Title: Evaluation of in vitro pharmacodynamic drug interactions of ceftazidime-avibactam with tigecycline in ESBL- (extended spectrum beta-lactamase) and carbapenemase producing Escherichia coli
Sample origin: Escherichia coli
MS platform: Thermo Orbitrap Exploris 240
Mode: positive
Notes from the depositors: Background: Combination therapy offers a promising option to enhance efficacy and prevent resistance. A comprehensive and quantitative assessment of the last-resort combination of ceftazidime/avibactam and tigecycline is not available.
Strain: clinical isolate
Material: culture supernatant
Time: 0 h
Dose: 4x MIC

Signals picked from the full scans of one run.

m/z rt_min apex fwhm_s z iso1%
315.174 1.54 6.0e5 3 - -
261.123 1.55 5.8e6 4 1 14
192.102 1.55 5.5e6 4 - -
213.123 1.55 5.2e6 4 - -
243.170 1.55 3.8e6 4 - -
195.123 1.55 2.5e6 7 1 11
202.086 1.55 2.5e6 3 - -
363.228 1.55 2.4e6 5 - -
273.181 1.55 2.4e6 5 - -
165.138 1.55 1.9e6 3 - -
311.160 1.55 1.9e6 4 - -
453.307 1.55 1.9e6 4 1 32
294.181 1.55 1.8e6 4 - -
312.192 1.55 1.5e6 6 1 19
359.160 1.55 1.5e6 4 - -
370.233 1.55 1.5e6 4 - -
372.249 1.55 1.3e6 4 - -
402.238 1.55 1.2e6 4 - -
130.159 1.55 1.2e6 3 - -
397.212 1.55 1.2e6 4 - -
181.133 1.55 1.1e6 5 - -
239.139 1.55 1.0e6 11 - -
428.275 1.55 9.5e5 4 - -
167.081 1.55 9.2e5 5 - -
173.046 1.55 8.7e5 3 - -
269.186 1.55 8.6e5 5 - -
316.165 1.55 8.4e5 3 - -
319.169 1.55 8.3e5 4 - -
384.249 1.55 7.9e5 3 - -
326.153 1.55 7.5e5 3 - -
362.207 1.55 7.4e5 5 - -
277.154 1.55 6.3e5 4 - -
392.216 1.55 6.1e5 6 - -
275.142 1.57 6.4e6 4 - -
178.068 1.57 1.6e6 3 - -
614.412 1.57 6.4e5 5 - -
151.123 1.58 5.8e6 5 1 10
120.065 1.58 1.7e6 213 - -
163.123 1.58 9.5e5 4 - -
243.149 1.60 1.9e6 6 1 17
171.113 1.60 1.0e6 6 - -
373.197 1.60 8.4e5 7 - -
86.060 1.60 7.4e5 6 - -
603.359 1.63 2.3e6 5 1 35
280.165 1.63 1.5e6 6 1 17
381.163 1.63 1.2e6 6 - -
397.137 1.63 9.3e5 5 - -
271.165 1.65 4.3e6 6 1 15
358.233 1.65 2.5e6 6 - -
515.343 1.65 2.1e6 3 - -
501.328 1.65 1.7e6 6 - -
359.217 1.65 1.2e6 5 - -
106.050 1.65 7.6e5 74 - -
297.181 1.65 7.3e5 4 - -
341.170 1.65 7.0e5 5 - -
603.395 1.65 6.8e5 4 - -
309.121 1.65 6.0e5 3 - -
257.149 1.66 4.9e6 6 - -
329.207 1.66 2.9e6 6 - -
420.249 1.66 1.6e6 4 - -
363.191 1.66 1.5e6 4 - -
169.097 1.66 9.9e5 6 - -
279.132 1.66 8.3e5 6 - -
228.123 1.66 8.2e5 6 - -
355.165 1.68 6.2e6 3 - -
291.133 1.68 5.0e6 4 - -
343.186 1.68 4.2e6 3 - -
414.260 1.68 4.2e6 4 1 19
552.339 1.68 4.0e6 4 - -
315.191 1.68 3.7e6 5 - -
598.344 1.68 3.3e6 3 - -
305.149 1.68 3.1e6 4 - -
298.118 1.68 2.9e6 5 - -
402.223 1.68 2.9e6 5 - -
301.175 1.68 2.8e6 3 - -
400.244 1.68 2.6e6 4 - -
293.149 1.68 2.5e6 4 - -
288.191 1.68 2.3e6 3 - -
312.191 1.68 2.3e6 6 - -
416.239 1.68 2.2e6 6 - -
347.196 1.68 2.2e6 3 - -
411.260 1.68 2.1e6 4 - -
158.117 1.68 2.1e6 5 - -
329.170 1.68 2.0e6 4 - -
349.175 1.68 1.9e6 4 - -
208.097 1.68 1.9e6 3 - -
313.175 1.68 1.8e6 4 - -
377.170 1.68 1.8e6 4 - -
337.176 1.68 1.5e6 3 - -
172.097 1.68 1.5e6 4 - -
346.176 1.68 1.4e6 5 - -
385.244 1.68 1.4e6 4 - -
404.217 1.68 1.3e6 4 - -
325.175 1.68 1.2e6 6 - -
402.238 1.68 1.2e6 3 - -
425.275 1.68 1.1e6 5 - -
442.254 1.68 1.1e6 4 - -
372.191 1.68 1.0e6 4 - -
129.102 1.68 8.5e5 6 - -
398.228 1.68 8.1e5 3 - -
